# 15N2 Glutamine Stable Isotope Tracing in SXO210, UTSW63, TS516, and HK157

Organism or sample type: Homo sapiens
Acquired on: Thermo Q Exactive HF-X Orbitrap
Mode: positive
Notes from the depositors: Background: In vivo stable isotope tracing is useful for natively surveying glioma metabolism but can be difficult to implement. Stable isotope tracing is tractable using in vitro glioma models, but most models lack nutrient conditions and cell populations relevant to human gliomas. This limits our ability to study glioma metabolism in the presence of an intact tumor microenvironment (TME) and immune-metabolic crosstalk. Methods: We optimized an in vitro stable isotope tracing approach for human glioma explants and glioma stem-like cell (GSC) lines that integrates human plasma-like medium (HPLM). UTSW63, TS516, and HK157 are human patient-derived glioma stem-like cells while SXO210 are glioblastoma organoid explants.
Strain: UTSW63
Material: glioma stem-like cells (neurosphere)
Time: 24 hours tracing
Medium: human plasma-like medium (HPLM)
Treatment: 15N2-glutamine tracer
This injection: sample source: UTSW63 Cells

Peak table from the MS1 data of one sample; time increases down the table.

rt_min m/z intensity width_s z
2.51 104.070 2.1e5 25 -
2.51 165.990 7.3e4 62 -
2.51 286.309 4.6e4 56 -
2.51 212.100 3.1e4 20 -
2.51 372.100 2.8e4 51 -
2.51 141.912 2.6e4 19 -
2.51 127.061 2.2e4 9 -
2.51 223.080 1.9e4 8 -
2.53 304.312 4.2e4 20 -
2.53 140.985 3.8e4 37 -
2.53 745.590 2.6e4 13 -
2.53 700.524 2.1e4 11 -
2.53 196.994 1.9e4 7 -
2.53 364.879 1.9e4 13 -
2.53 89.055 1.8e4 11 -
2.53 751.543 1.8e4 12 -
2.55 212.164 3.6e4 22 -
2.55 163.075 2.4e4 12 -
2.55 482.403 1.9e4 11 -
2.57 321.297 2.4e4 16 -
2.59 136.112 2.7e4 16 -
2.59 149.059 2.7e4 22 -
2.59 780.587 2.3e4 22 -
2.59 212.038 1.8e4 8 -
2.61 763.597 3.0e4 22 -
2.63 150.026 2.4e4 14 -
2.63 92.057 2.0e4 19 -
2.65 148.096 1.6e5 16 -
2.65 156.990 3.3e4 57 -
2.65 771.569 2.8e4 32 -
2.65 171.132 2.8e4 18 -
2.65 725.528 1.8e4 5 -
2.67 139.987 1.1e5 45 -
2.67 178.985 7.6e4 12 -
2.67 304.399 5.6e4 21 -
2.67 232.952 4.3e4 27 -
2.67 213.195 3.5e4 72 -
2.69 130.086 1.4e5 21 -
2.69 114.055 3.2e4 67 -
2.69 194.005 2.9e4 35 -
2.69 193.143 2.8e4 8 -
2.71 394.175 2.5e5 75 -
2.71 224.907 9.1e4 155 -
2.71 226.903 3.2e4 31 -
2.71 180.981 2.7e4 49 -
2.71 237.115 2.5e4 33 -
2.71 89.115 2.1e4 18 -
2.71 211.169 1.9e4 9 -
2.73 209.012 1.9e5 169 -
2.73 167.092 1.8e5 20 -
2.73 212.089 2.8e4 19 -
2.73 322.076 2.3e4 18 -
2.73 126.970 2.2e4 9 -
2.75 320.293 8.3e4 94 -
2.75 218.937 2.2e4 11 -
2.75 351.098 1.9e4 7 -
2.77 139.123 2.4e4 41 -
2.79 421.172 2.5e4 16 -
2.79 172.133 2.2e4 19 -
2.79 838.556 2.2e4 42 -
2.79 119.085 2.1e4 15 -
2.79 742.474 2.1e4 15 -
2.79 320.872 2.1e4 20 -
2.79 836.613 2.0e4 7 -
2.81 250.177 3.0e4 66 -
2.81 129.065 2.3e4 15 -
2.81 679.435 2.1e4 20 -
2.81 236.072 1.8e4 16 -
2.82 259.128 2.1e4 19 -
2.82 103.131 2.0e4 22 -
2.82 268.103 1.9e4 18 -
2.82 304.328 1.8e4 11 -
2.84 137.045 2.0e4 39 -
2.86 117.065 4.3e4 21 -
2.88 158.081 2.5e4 38 -
2.88 100.039 2.2e4 53 -
2.88 321.297 2.1e4 20 -
2.88 767.537 2.0e4 21 -
2.90 198.148 4.8e4 29 -
2.90 304.200 3.9e4 26 -
2.90 130.049 2.5e4 65 -
2.90 768.585 1.9e4 8 -
2.90 376.258 1.9e4 8 -
2.92 716.519 2.6e4 29 -
2.92 153.091 2.5e4 25 -
2.92 726.502 1.9e4 26 -
2.92 142.110 1.9e4 11 -
2.92 781.553 1.9e4 6 -
2.94 245.098 5.1e4 21 -
2.94 159.112 3.1e4 91 -
2.94 94.065 2.3e4 29 -
2.94 143.117 2.3e4 16 -
2.96 152.070 1.3e5 7 -
2.96 212.088 3.3e4 14 -
2.96 124.075 2.2e4 25 -
2.96 196.994 2.2e4 6 -
2.96 157.133 2.1e4 9 -
2.98 167.154 3.0e4 51 -
2.98 202.926 2.1e4 38 -
2.98 348.324 2.1e4 14 -
2.98 83.046 2.0e4 51 -
2.98 142.086 2.0e4 11 -
3.00 135.101 3.8e4 68 -
3.00 134.060 3.8e4 18 -
3.00 72.044 3.5e4 25 -
3.00 215.124 2.5e4 24 -
3.00 223.117 2.2e4 14 -
3.02 116.070 8.5e4 24 -
3.02 212.100 3.7e4 29 -
3.02 183.017 2.8e4 38 -
3.02 150.054 2.5e4 14 -
3.02 126.055 2.5e4 31 -
3.04 355.062 1.8e5 38 -
3.04 106.086 1.3e5 19 -
3.04 168.065 5.3e4 14 -
3.04 727.544 2.1e4 35 -
3.06 134.081 2.7e5 13 -
3.06 228.268 3.8e4 52 -
3.06 314.145 2.6e4 62 -
3.06 216.159 2.4e4 25 -
3.08 152.070 1.6e5 12 -
3.08 182.190 4.0e4 32 -
3.08 128.081 2.0e4 14 -
3.10 790.619 2.7e4 33 -
3.10 129.065 2.5e4 29 -
3.10 771.568 2.2e4 9 -
3.10 112.075 2.1e4 16 -
3.10 657.579 2.1e4 34 -
3.10 143.081 1.9e4 8 -
3.12 124.086 2.8e4 9 -
3.12 126.091 2.0e4 31 -
3.12 310.309 1.9e4 29 -
3.12 373.097 1.9e4 11 -
3.14 179.063 2.1e4 18 -
3.16 193.133 2.6e4 66 -
3.16 315.344 2.0e4 7 -
3.16 415.000 1.9e4 16 -
3.16 751.543 1.9e4 42 -
3.16 297.081 1.8e4 8 -
3.18 216.941 5.0e4 108 -
3.18 260.906 2.1e4 19 -
3.20 356.065 4.7e4 21 -
3.20 304.288 3.9e4 8 -
3.20 250.093 3.2e4 24 -
3.22 252.048 3.2e4 19 -
3.22 276.195 2.2e4 15 -
3.22 773.621 2.1e4 29 -
3.22 336.325 2.1e4 22 -
3.22 119.126 2.0e4 21 -
3.24 383.216 3.5e4 15 -
3.24 263.095 3.3e4 39 -
3.24 753.559 2.8e4 46 -
3.24 126.055 2.5e4 7 -
3.24 321.297 2.2e4 16 -
3.24 816.572 2.1e4 24 -
3.26 310.200 5.6e4 88 -
3.26 212.100 3.7e4 39 -
3.26 304.201 2.7e4 44 -
3.26 184.144 2.4e4 44 -
3.26 335.027 2.2e4 28 -
3.26 129.102 2.0e4 19 -
3.26 236.072 1.9e4 20 -
3.28 160.096 2.3e4 34 -
3.28 238.923 2.3e4 21 -
3.28 123.080 2.2e4 13 -
3.28 242.283 2.1e4 31 -
3.28 780.587 2.1e4 55 -
3.28 93.070 1.9e4 47 -
3.30 244.262 4.9e4 31 -
3.30 251.184 2.2e4 21 -
3.30 215.124 2.2e4 51 -
3.31 224.891 2.8e4 48 -
3.31 770.604 2.2e4 7 -
3.31 322.076 2.1e4 32 -
3.33 98.071 2.7e4 33 -
3.33 181.014 2.5e4 62 -
3.33 92.057 2.4e4 47 -
3.33 214.098 2.1e4 48 -
3.33 138.091 2.0e4 49 -
3.35 198.079 1.3e5 13 -
3.35 214.090 1.2e5 94 -
3.35 230.957 1.0e5 141 -
3.35 142.116 9.8e4 95 -
3.35 98.096 3.5e4 67 -
3.35 365.206 3.3e4 36 -
3.35 211.169 2.6e4 24 -
3.35 485.288 2.5e4 22 -
3.35 202.179 2.2e4 12 -
3.35 768.586 2.0e4 7 -
3.37 84.063 6.1e4 88 -
3.37 108.080 4.4e4 67 -
3.37 141.110 2.3e4 6 -
3.37 304.398 2.2e4 57 -
3.37 141.144 2.0e4 73 -
3.39 236.034 2.8e4 13 -
3.39 268.103 2.1e4 29 -
3.41 798.597 2.3e4 31 -
3.41 650.393 2.0e4 7 -
3.41 194.153 2.0e4 20 -
3.41 185.164 1.9e4 13 -
3.41 89.055 1.9e4 93 -
3.43 196.994 2.6e4 47 -
3.43 796.522 2.2e4 32 -
3.43 716.519 2.2e4 28 -
3.43 202.216 2.1e4 40 -
3.43 275.141 2.0e4 9 -
3.45 76.075 2.7e4 58 -
3.45 156.076 2.5e4 15 -
3.45 119.126 2.5e4 8 -
3.45 172.133 2.0e4 8 -
3.45 236.072 2.0e4 6 -
3.45 229.198 1.9e4 13 -
3.45 794.565 1.8e4 21 -
3.47 213.097 2.2e5 155 -
3.47 770.602 2.5e4 21 -
3.47 836.613 2.1e4 15 -
3.47 250.987 2.1e4 14 -
3.47 140.107 1.9e4 22 -
3.47 628.379 1.8e4 15 -
3.49 150.026 2.5e4 20 -
3.49 719.574 1.9e4 12 -
3.49 142.110 1.8e4 19 -
3.51 87.080 1.9e4 81 -
3.51 172.975 1.9e4 49 -
3.51 575.501 1.8e4 26 -
3.51 796.580 1.8e4 22 -
3.53 134.081 2.1e5 13 -
3.53 98.984 2.4e4 32 -
3.53 127.061 2.2e4 95 -
3.53 152.106 2.0e4 8 -
3.53 768.585 1.9e4 6 -
3.55 173.078 2.7e4 44 -
3.55 356.351 1.9e4 44 -
3.57 224.800 5.0e4 13 -
3.57 178.035 2.5e4 84 -
3.57 703.543 1.9e4 20 -
3.59 194.084 2.4e4 49 -
3.59 210.929 2.2e4 51 -
3.59 426.356 2.0e4 14 -
3.59 255.206 1.9e4 18 -
3.59 775.638 1.8e4 38 -
3.59 218.153 1.8e4 15 -
3.61 212.152 2.6e4 45 -
3.61 139.050 2.2e4 60 -
3.61 193.143 2.1e4 8 -
3.61 141.144 2.0e4 37 -
3.63 146.081 7.1e4 16 -
3.63 731.604 3.1e4 8 -
3.63 383.216 2.9e4 60 -
3.63 184.144 2.7e4 16 -
3.63 731.539 2.0e4 31 -
3.63 264.859 1.8e4 15 -
3.63 115.086 1.8e4 7 -
3.65 164.091 1.1e5 9 -
3.65 211.010 2.7e4 29 -
3.65 72.081 2.4e4 11 -
3.65 202.926 2.3e4 39 -
3.65 96.080 2.3e4 86 -
3.65 123.080 2.1e4 39 -
3.65 526.430 2.0e4 15 -
3.65 236.072 1.8e4 8 -
3.67 75.043 3.8e4 54 -
3.67 252.048 3.5e4 18 -
3.67 114.893 3.2e4 9 -
3.67 313.175 2.5e4 51 -
3.67 149.059 2.4e4 79 -
3.67 192.101 1.9e4 9 -
3.67 796.523 1.9e4 14 -
3.67 83.046 1.8e4 58 -
3.69 266.172 3.8e4 12 -
3.69 207.158 3.4e4 21 -
3.69 89.115 3.0e4 38 -
3.69 227.183 2.3e4 44 -
3.69 236.017 1.9e4 20 -
3.71 82.052 4.9e4 129 -
3.71 141.912 3.1e4 71 -
3.71 650.393 2.1e4 11 -
3.71 135.080 1.9e4 7 -
3.73 112.895 1.6e5 173 -
3.73 76.058 5.0e4 68 -
3.73 88.091 1.8e4 37 -
3.75 212.089 2.4e4 7 -
3.75 268.103 1.8e4 19 -
3.77 114.892 4.1e4 126 -
3.79 131.081 2.5e5 139 -
3.79 139.914 1.9e5 87 -
3.79 252.108 4.7e4 21 -
3.79 160.096 2.6e4 20 -
3.79 142.086 2.2e4 21 -
3.79 320.872 2.0e4 25 -
3.81 240.881 4.2e4 121 -
3.81 155.081 2.2e4 28 -
3.81 304.310 2.1e4 24 -
3.81 549.485 2.0e4 7 -
3.81 126.970 1.8e4 9 -
3.82 217.105 2.2e4 14 -
3.82 89.086 2.0e4 77 -
3.84 184.132 3.4e4 11 -
3.86 266.171 4.4e4 42 -
3.86 202.143 2.4e4 9 -
3.86 344.227 2.2e4 15 -
3.86 257.098 2.1e4 11 -
3.86 282.145 1.9e4 31 -
3.86 214.098 1.8e4 11 -
3.88 123.940 1.8e5 135 -
3.88 114.893 2.7e4 13 -
3.88 258.278 2.5e4 35 -
3.88 129.102 2.1e4 35 -
3.88 119.085 2.1e4 39 -
3.90 156.076 2.2e4 12 -
3.92 139.914 2.0e5 47 -
3.92 606.366 3.1e4 19 -
3.92 173.078 2.5e4 32 -
3.92 231.062 2.2e4 32 -
3.92 167.154 2.2e4 61 -
3.94 153.091 1.8e4 22 -
3.98 278.837 2.1e4 13 -
3.98 121.101 1.8e4 41 -
4.00 562.340 2.0e4 51 -
4.00 750.539 1.9e4 31 -
4.02 289.946 2.7e4 35 -
4.04 628.380 3.0e4 16 -
4.04 210.929 2.8e4 21 -
4.04 245.112 2.1e4 26 -
4.04 126.091 2.0e4 20 -
4.04 179.063 1.8e4 7 -
4.06 169.037 7.0e4 54 -
4.06 140.068 2.0e4 7 -
4.06 603.357 1.9e4 21 -
4.06 840.571 1.8e4 41 -
4.08 225.051 3.0e4 57 -
4.08 156.042 1.9e4 20 -
4.10 96.921 1.6e5 138 -
4.10 139.111 4.3e4 7 -
4.10 75.043 2.8e4 34 -
4.10 236.072 2.2e4 24 -
4.10 226.143 2.2e4 31 -
4.10 72.081 2.1e4 20 -
4.12 149.023 2.3e5 14 -
4.12 237.195 2.6e4 99 -
4.12 246.242 2.4e4 45 -
4.12 129.065 2.0e4 12 -
4.14 239.138 2.3e4 26 -
4.14 650.894 2.3e4 29 -
4.14 181.899 2.3e4 7 -
4.14 785.989 2.2e4 13 -
4.14 336.846 2.2e4 20 -
4.16 174.112 3.3e4 8 -
4.18 118.125 1.8e5 6 -
4.18 118.146 1.4e5 9 -
4.18 224.800 5.6e4 13 -
4.18 169.133 3.4e4 32 -
4.18 159.112 2.6e4 26 -
4.18 313.174 2.4e4 25 -
4.18 314.179 2.2e4 11 -
4.18 584.855 1.9e4 22 -
4.20 118.147 1.1e5 9 -
4.20 74.097 9.0e4 13 -
4.20 140.104 3.4e4 13 -
4.20 119.119 3.1e4 7 -
4.20 118.128 2.9e4 9 -
4.20 254.222 2.8e4 51 -
4.20 128.107 2.8e4 16 -
4.20 192.138 2.7e4 53 -
4.20 238.923 2.3e4 48 -
4.20 672.907 1.9e4 22 -
4.20 828.511 1.9e4 39 -
4.22 100.112 2.4e5 12 -
4.22 148.096 1.3e5 7 -
4.22 273.972 4.6e4 115 -
4.22 364.879 4.2e4 16 -
4.22 208.917 3.0e4 19 -
4.22 815.558 2.3e4 27 -
4.22 197.873 2.1e4 9 -
4.22 89.115 2.0e4 12 -
4.22 146.980 1.8e4 39 -
4.22 363.882 1.8e4 31 -
4.24 97.076 8.9e4 33 -
4.24 145.097 3.4e4 25 -
4.24 224.797 3.0e4 11 -
4.24 200.236 2.3e4 37 -
4.24 788.539 2.3e4 27 -
4.24 212.038 2.3e4 37 -
4.24 136.112 2.3e4 11 -
4.24 414.331 2.2e4 11 -
4.24 540.328 2.2e4 22 -
4.24 142.086 2.1e4 52 -
4.24 382.890 1.8e4 12 -
4.26 164.091 6.2e4 11 -
4.26 202.179 2.1e4 13 -
4.28 232.060 2.6e4 18 -
4.28 167.106 1.8e4 11 -
4.30 226.190 1.4e5 148 1
4.30 130.049 2.6e4 39 -
4.30 813.541 2.2e4 38 -
4.30 212.237 2.2e4 15 -
4.30 132.138 2.0e4 41 -
4.32 239.174 5.3e4 15 -
4.32 262.863 4.3e4 55 -
4.32 212.102 2.3e4 26 -
